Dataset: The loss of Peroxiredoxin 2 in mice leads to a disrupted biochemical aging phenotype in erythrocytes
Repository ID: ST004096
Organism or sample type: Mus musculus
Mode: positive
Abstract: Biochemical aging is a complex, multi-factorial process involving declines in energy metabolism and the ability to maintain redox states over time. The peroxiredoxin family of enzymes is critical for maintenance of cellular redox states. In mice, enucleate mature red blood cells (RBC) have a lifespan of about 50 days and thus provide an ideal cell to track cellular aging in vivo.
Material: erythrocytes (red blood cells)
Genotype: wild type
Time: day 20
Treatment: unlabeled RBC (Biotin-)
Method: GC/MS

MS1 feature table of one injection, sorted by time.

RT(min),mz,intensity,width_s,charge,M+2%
14.73,87.2,1.1e5,3,-,-
14.73,242.6,8.8e4,2,-,-
14.73,310.6,8.2e4,1,-,-
14.73,297.0,7.5e4,2,-,-
14.73,453.5,7.5e4,3,-,-
14.74,283.8,7.0e4,4,-,-
14.75,164.8,6.1e4,2,-,-
14.75,195.1,8.9e4,1,-,-
14.76,268.9,6.4e4,1,-,-
14.76,315.3,6.3e4,2,-,-
14.77,279.8,9.0e4,3,-,-
14.77,299.4,7.7e4,1,-,-
14.77,202.5,7.3e4,3,-,-
14.77,190.4,7.1e4,2,-,-
14.77,279.4,6.2e4,1,-,-
14.78,328.1,8.5e4,3,-,-
14.78,368.2,7.6e4,2,-,-
14.78,266.2,7.4e4,2,-,-
14.78,339.8,6.2e4,2,-,-
14.78,176.7,6.1e4,3,-,-
14.79,373.4,6.1e4,2,-,-
14.80,339.3,7.5e4,1,-,-
14.80,118.4,6.9e4,2,-,-
14.81,266.8,1.4e5,3,-,-
14.81,340.4,1.1e5,2,-,-
14.81,400.9,6.8e4,3,-,-
14.81,205.9,2.5e5,5,-,-
14.81,279.0,8.7e4,2,-,-
14.82,115.0,6.3e4,2,-,-
14.83,415.2,7.6e4,1,-,-
14.83,416.2,7.3e4,2,-,-
14.83,148.9,6.1e4,3,-,-
14.84,115.1,1.0e5,3,-,-
14.84,195.2,7.1e4,2,-,-
14.84,91.2,6.4e4,3,-,-
14.85,299.1,1.1e5,4,-,-
14.85,179.1,6.8e4,2,-,-
14.86,133.4,1.2e5,2,-,-
14.86,131.9,6.1e4,2,-,-
14.87,105.1,6.9e4,1,-,-
14.87,249.1,9.0e4,2,-,-
14.87,356.1,7.5e4,1,-,-
14.88,133.1,1.9e5,3,-,-
14.88,203.0,7.1e4,2,-,-
14.88,313.5,6.9e4,1,-,-
14.88,189.2,6.1e4,1,-,-
14.88,191.9,1.1e5,1,-,-
14.88,313.1,6.2e4,2,-,-
14.89,279.6,8.9e4,2,-,-
14.89,251.1,6.8e4,1,-,-
14.89,278.8,6.7e4,2,-,-
14.90,146.3,1.9e5,2,-,-
14.90,204.0,6.9e4,4,-,-
14.91,326.6,9.0e4,2,-,-
14.91,415.2,7.3e4,5,-,-
14.91,132.7,1.4e5,3,-,-
14.91,71.7,8.1e4,2,-,-
14.91,121.1,6.1e4,2,-,-
14.92,72.4,2.6e5,2,-,-
14.92,280.0,8.9e4,4,-,-
14.92,267.1,1.7e5,4,-,-
14.92,356.1,8.1e4,1,-,-
14.92,163.1,6.9e4,3,-,-
14.92,205.6,1.6e5,3,-,-
14.92,340.3,1.0e5,2,-,-
14.93,414.9,7.7e4,3,-,-
14.93,269.1,7.4e4,4,-,-
14.93,74.9,2.0e5,2,-,-
14.94,190.6,1.2e5,1,-,-
14.94,220.7,6.3e4,2,-,-
14.94,221.4,8.7e4,3,-,-
14.94,203.6,7.1e4,2,-,-
14.95,95.1,6.5e4,2,-,-
14.95,177.0,1.2e5,3,-,-
14.95,357.1,7.0e4,3,-,-
14.95,342.1,2.0e5,8,-,-
14.95,280.5,1.7e5,2,-,-
14.95,134.1,6.6e4,4,-,-
14.96,210.1,9.1e4,2,-,-
14.96,325.1,1.7e5,11,-,-
14.96,429.0,9.7e4,2,-,-
14.96,356.2,7.6e4,1,-,-
14.97,97.8,6.6e4,2,-,-
14.97,146.6,2.5e5,2,-,-
14.97,416.2,6.4e4,1,-,-
14.97,328.0,9.4e4,4,-,-
14.98,401.2,9.1e4,1,-,-
14.98,399.1,6.0e4,1,-,-
14.98,71.2,6.7e4,8,-,-
14.98,119.9,6.6e4,2,-,-
14.99,190.7,1.4e5,1,-,-
14.99,249.0,9.7e4,1,-,-
14.99,284.2,6.6e4,2,-,-
14.99,57.1,6.1e4,5,-,-
15.00,95.7,1.2e5,3,-,-
15.00,179.1,7.0e4,2,-,-
15.00,178.3,6.9e4,2,-,-
15.00,129.0,1.4e5,2,-,-
15.00,59.1,1.0e5,3,-,-
15.00,344.0,6.5e4,3,-,-
15.00,265.1,1.4e5,6,-,-
15.00,415.2,1.3e5,3,1,-
15.00,163.0,9.9e4,1,-,-
15.00,193.7,7.0e4,2,-,-
15.00,97.0,6.9e4,2,-,-
15.00,284.8,6.1e4,2,-,-
15.01,343.1,1.7e5,2,1,-
15.01,325.2,1.5e5,3,-,-
15.01,131.1,7.2e4,2,-,-
15.01,145.0,7.2e4,4,-,-
15.01,81.0,6.9e4,3,-,-
15.01,382.5,6.2e4,1,-,-
15.01,191.9,1.1e5,2,-,-
15.01,251.1,8.7e4,3,-,-
15.01,195.2,8.3e4,2,-,-
15.01,299.1,7.4e4,2,1,-
15.02,221.3,1.2e5,3,-,-
15.02,204.2,8.2e4,5,-,-
15.02,210.2,1.2e5,1,-,-
15.02,354.7,1.2e5,2,-,-
15.02,267.4,8.8e4,1,-,-
15.02,134.3,8.0e4,3,-,-
15.02,119.2,7.3e4,2,-,-
15.02,266.1,6.5e4,5,-,-
15.03,190.2,9.1e4,2,-,-
15.03,194.2,7.3e4,5,-,-
15.03,268.1,7.9e4,4,-,-
15.03,295.2,7.3e4,1,-,-
15.03,102.9,6.8e4,2,-,-
15.03,67.1,6.4e4,1,-,-
15.04,204.7,1.2e5,4,-,-
15.04,431.2,8.3e4,1,1,-
15.04,145.5,7.8e4,2,-,-
15.04,430.0,6.5e4,1,-,-
15.05,341.7,1.1e5,2,-,-
15.05,253.1,7.5e4,3,-,-
15.05,114.9,7.2e4,2,-,-
15.05,76.8,6.4e4,2,-,-
15.05,72.0,1.3e5,2,-,-
15.05,78.2,6.7e4,1,-,-
15.05,328.3,6.1e4,6,-,-
15.06,279.9,1.3e5,1,-,-
15.06,205.1,1.2e5,4,-,-
15.06,265.3,1.1e5,2,-,-
15.06,401.2,1.0e5,2,-,-
15.06,205.7,2.1e5,3,-,-
15.06,429.4,1.1e5,1,-,-
15.07,134.0,7.3e4,2,-,-
15.07,147.9,8.2e4,1,-,-
15.07,55.1,7.6e4,2,-,-
15.07,146.2,8.1e4,5,-,-
15.07,134.3,6.1e4,4,-,-
15.07,176.7,6.1e4,3,-,-
15.08,103.0,9.5e4,1,-,-
15.08,163.0,7.1e4,3,-,-
15.08,299.1,9.9e4,4,-,-
15.09,119.1,1.0e5,3,-,-
15.09,190.3,7.3e4,1,-,-
15.09,328.0,7.0e4,4,-,-
15.09,340.1,9.1e4,10,-,-
15.09,329.1,6.5e4,5,-,-
15.10,77.0,7.1e4,9,-,-
15.10,269.2,7.0e4,4,-,-
15.10,132.4,6.6e4,6,-,-
15.10,284.2,6.4e4,2,-,-
15.11,430.2,1.3e5,2,-,-
15.11,197.1,9.4e4,1,-,-
15.12,135.2,1.1e5,8,-,-
15.12,340.5,1.0e5,4,-,-
15.12,251.1,8.4e4,1,-,-
15.12,220.2,7.2e4,2,-,-
15.12,72.2,1.8e5,3,-,-
15.12,279.5,7.3e4,2,-,-
15.12,102.9,6.3e4,2,-,-
15.13,195.0,8.5e4,3,-,-
15.13,145.4,9.0e4,2,-,-
15.14,204.6,1.0e5,3,-,-
15.14,249.1,8.9e4,2,-,-
15.14,268.3,7.0e4,1,-,-
15.14,429.2,1.8e5,2,-,-
15.14,115.2,9.2e4,2,-,-
15.14,415.2,8.9e4,2,-,-
15.14,194.2,8.4e4,2,-,-
15.14,253.3,8.0e4,2,-,-
15.14,295.0,6.5e4,1,-,-
15.14,81.0,6.2e4,3,-,-
15.15,190.1,8.1e4,3,-,-
15.16,266.0,8.2e4,5,-,-
15.16,146.3,7.1e4,1,-,-
15.16,264.7,6.1e4,2,-,-
15.17,119.0,9.5e4,5,-,-
15.17,69.1,6.3e4,2,-,-
15.17,192.2,1.5e5,8,-,-
15.17,265.1,1.4e5,2,-,-
15.17,105.0,6.4e4,3,-,-
15.18,356.0,8.2e4,1,-,-
15.18,95.2,6.2e4,2,-,-
15.18,132.9,1.4e5,2,-,-
15.19,204.2,6.8e4,6,-,-
15.19,165.1,6.4e4,2,-,-
15.19,145.8,8.2e4,4,-,-
15.19,72.0,1.1e5,4,-,-
15.19,253.2,6.9e4,2,-,-
15.20,295.2,6.7e4,2,-,-
15.20,415.0,1.1e5,3,-,-
15.21,72.3,2.1e5,6,-,-
15.22,131.1,7.5e4,4,-,-
15.22,503.2,6.8e4,3,-,-
15.22,399.1,6.6e4,1,-,-
15.22,323.1,6.3e4,1,-,-
15.22,339.5,7.8e4,3,-,-
15.22,132.2,7.7e4,4,-,-
15.22,96.9,6.7e4,6,-,-
15.22,328.0,6.6e4,1,-,-
15.22,91.1,6.2e4,1,-,-
15.23,164.8,6.2e4,2,-,-
15.23,165.2,7.4e4,2,-,-
15.24,251.0,9.7e4,2,-,-
15.24,295.1,6.1e4,1,-,-
15.25,162.0,7.1e4,3,-,-
15.25,118.8,8.5e4,2,-,-
15.25,356.1,7.0e4,3,-,-
15.26,222.2,7.3e4,1,-,-
15.26,179.1,6.8e4,3,-,-
15.26,402.1,6.5e4,1,-,-
15.27,280.0,8.5e4,2,-,-
15.27,145.1,6.3e4,5,-,-
15.27,280.4,1.7e5,2,-,-
15.27,205.5,1.6e5,4,-,-
15.27,210.1,9.0e4,2,-,-
15.27,190.6,8.4e4,2,-,-
15.27,354.6,7.4e4,2,-,-
15.28,146.1,9.8e4,2,-,-
15.28,203.8,6.5e4,3,-,-
15.29,342.1,2.2e5,16,-,-
15.29,116.9,1.2e5,2,-,-
15.29,340.2,8.8e4,3,-,-
15.29,399.2,7.5e4,1,-,-
15.29,194.7,6.4e4,2,-,-
15.29,82.1,6.1e4,2,-,-
15.30,430.3,8.8e4,1,-,-
15.30,115.1,6.3e4,2,-,-
15.30,220.4,6.0e4,1,-,-
15.31,355.1,2.4e5,3,-,-
15.31,146.4,1.6e5,1,-,-
15.31,428.9,1.2e5,4,-,-
15.31,81.1,6.9e4,2,-,-
15.31,299.2,6.6e4,3,-,-
15.31,416.2,6.2e4,1,-,-
15.31,269.3,6.1e4,2,-,-
15.31,135.1,1.2e5,3,-,-
15.31,401.1,7.1e4,2,-,-
15.31,121.1,6.6e4,2,-,-
15.31,163.1,6.4e4,2,-,-
15.32,279.4,6.6e4,4,-,-
15.32,266.1,6.7e4,1,-,-
15.32,328.1,7.8e4,3,-,-
15.33,195.1,8.7e4,2,-,-
15.34,81.1,7.5e4,1,-,-
15.34,177.1,1.2e5,4,-,-
15.34,103.0,8.0e4,2,-,-
15.34,134.0,7.9e4,2,-,-
15.35,119.0,9.6e4,2,-,-
15.35,339.9,7.8e4,1,-,-
15.36,206.1,2.6e5,5,-,-
15.36,325.0,1.9e5,5,-,-
15.36,326.3,9.8e4,2,-,-
15.36,96.5,1.0e5,3,-,-
15.36,117.1,6.9e4,4,-,-
15.36,239.1,6.3e4,1,-,-
15.37,269.1,7.6e4,4,-,-
15.37,268.0,7.3e4,2,-,-
15.38,205.2,1.7e5,4,-,-
15.38,253.1,8.4e4,4,-,-
15.38,116.9,7.8e4,2,-,-
15.38,105.1,6.4e4,2,-,-
15.39,189.1,7.3e4,1,-,-
15.39,190.1,7.2e4,2,-,-
15.39,223.1,6.5e4,2,-,-
15.39,268.2,6.4e4,3,-,-
15.39,249.1,8.8e4,7,-,-
15.39,194.2,7.6e4,1,-,-
15.40,197.2,9.1e4,2,-,-
15.40,179.2,6.0e4,2,-,-
15.40,178.4,9.8e4,1,-,-
15.40,77.1,6.3e4,2,-,-
15.40,503.3,6.1e4,2,-,-
15.41,327.0,1.6e5,12,1,-
15.41,71.8,1.2e5,1,-,-
15.41,266.4,6.6e4,3,-,-
15.42,210.1,8.3e4,10,-,-
15.42,324.3,6.7e4,4,-,-
15.42,278.2,6.5e4,1,-,-
15.42,416.2,7.8e4,2,-,-
15.42,357.1,7.7e4,5,-,-
15.43,129.2,7.0e4,2,-,-
15.44,279.6,7.3e4,3,-,-
15.44,146.1,9.9e4,2,-,-
15.44,97.0,7.8e4,1,-,-
15.44,117.1,6.7e4,3,-,-
15.44,205.8,1.9e5,2,-,-
15.44,204.3,8.8e4,2,-,-
15.44,95.2,6.9e4,2,-,-
15.44,266.5,6.7e4,2,-,-
15.44,295.3,6.1e4,1,-,-
15.45,132.5,7.9e4,4,-,-
15.45,428.9,1.5e5,2,-,-
15.45,149.1,9.2e4,3,-,-
15.45,190.1,7.8e4,2,-,-
15.46,197.1,6.7e4,2,-,-
15.46,148.1,1.3e5,6,-,-
15.46,353.2,8.4e4,1,-,-
15.46,399.2,7.0e4,1,-,-
15.46,355.1,2.0e5,8,-,-
15.46,266.0,7.2e4,3,-,-
15.47,310.8,6.1e4,1,-,-
15.47,221.0,1.6e5,2,-,-
15.47,69.3,6.2e4,2,-,-
15.48,115.0,6.2e4,1,-,-
15.48,415.1,1.2e5,5,-,-
15.48,55.1,1.0e5,3,-,-
15.48,276.8,6.2e4,1,-,-
15.49,71.7,7.9e4,4,-,-
15.49,72.2,2.1e5,2,-,-
15.49,132.1,7.8e4,2,-,-
15.50,328.0,6.7e4,3,-,-
15.50,326.2,8.8e4,3,-,-
15.50,145.1,8.1e4,2,-,-
15.51,205.3,1.6e5,4,-,-
15.51,129.0,7.5e4,1,-,-
15.51,278.9,6.4e4,2,-,-
15.52,77.0,7.5e4,2,-,-
15.53,340.6,1.8e5,1,-,-
15.53,205.0,1.7e5,6,-,-
15.53,430.1,1.2e5,3,-,-
15.53,131.2,7.9e4,2,-,-
15.53,354.8,7.6e4,3,-,-
15.53,135.4,7.7e4,1,-,-
15.53,279.9,6.8e4,3,-,-
15.54,206.1,2.7e5,6,-,-
15.54,266.2,7.5e4,7,-,-
15.54,324.3,6.4e4,1,-,-
15.54,223.1,7.2e4,1,-,-
15.54,178.5,6.8e4,2,-,-
15.55,431.2,7.0e4,6,-,-
15.55,414.9,6.2e4,1,-,-
15.55,117.0,9.0e4,2,-,-
15.55,204.1,6.7e4,4,-,-
15.55,295.2,6.1e4,2,-,-
15.56,177.1,1.2e5,4,-,-
15.56,195.2,7.6e4,1,-,-
15.56,323.1,6.2e4,3,-,-
15.56,278.7,6.1e4,2,-,-
15.57,197.2,1.2e5,2,-,-
15.57,328.0,6.6e4,4,-,-
15.57,284.2,6.5e4,1,-,-
15.57,253.1,7.8e4,4,-,-
15.57,417.1,6.7e4,1,-,-
15.58,95.5,1.1e5,3,-,-
15.58,69.1,6.1e4,2,-,-
15.58,134.6,6.0e4,2,-,-
15.59,149.1,1.2e5,3,-,-
15.59,119.0,1.0e5,3,-,-
15.59,147.9,9.4e4,3,-,-
15.59,210.1,8.7e4,1,-,-
15.59,249.1,7.6e4,7,-,-
15.59,132.2,6.6e4,2,-,-
15.59,239.2,6.6e4,1,-,-
15.59,96.9,6.8e4,2,1,-
15.60,222.2,7.1e4,2,-,-
15.60,280.4,1.5e5,4,-,-
15.60,195.0,8.5e4,3,-,-
15.60,268.2,7.1e4,5,-,-
15.61,265.1,1.3e5,6,-,-
15.61,135.1,9.8e4,9,-,-
15.61,96.1,2.0e5,6,-,-
15.61,340.2,1.4e5,1,-,-
15.61,415.0,1.1e5,2,-,-
15.62,279.2,8.6e4,1,-,-
15.62,190.0,6.5e4,2,-,-
15.62,190.5,1.4e5,4,-,-
15.62,131.2,8.5e4,1,-,-
15.62,203.2,7.5e4,2,-,-
15.62,248.8,7.3e4,2,-,-
15.62,269.1,6.2e4,2,-,-
15.63,59.1,8.2e4,2,-,-
15.63,197.1,7.6e4,2,-,-
15.63,162.8,6.4e4,1,-,-
15.63,429.1,1.6e5,6,-,-
15.64,103.1,6.4e4,4,-,-
15.65,96.7,6.0e4,3,-,-
15.66,204.6,8.1e4,2,-,-
15.66,222.2,6.7e4,1,-,-
15.66,356.1,6.8e4,2,-,-
15.66,279.9,1.2e5,3,-,-
15.66,354.7,1.0e5,1,-,-
15.66,401.1,8.9e4,4,1,-
15.66,165.0,7.5e4,2,-,-
15.66,344.1,7.4e4,1,-,-
15.66,71.3,7.1e4,3,-,-
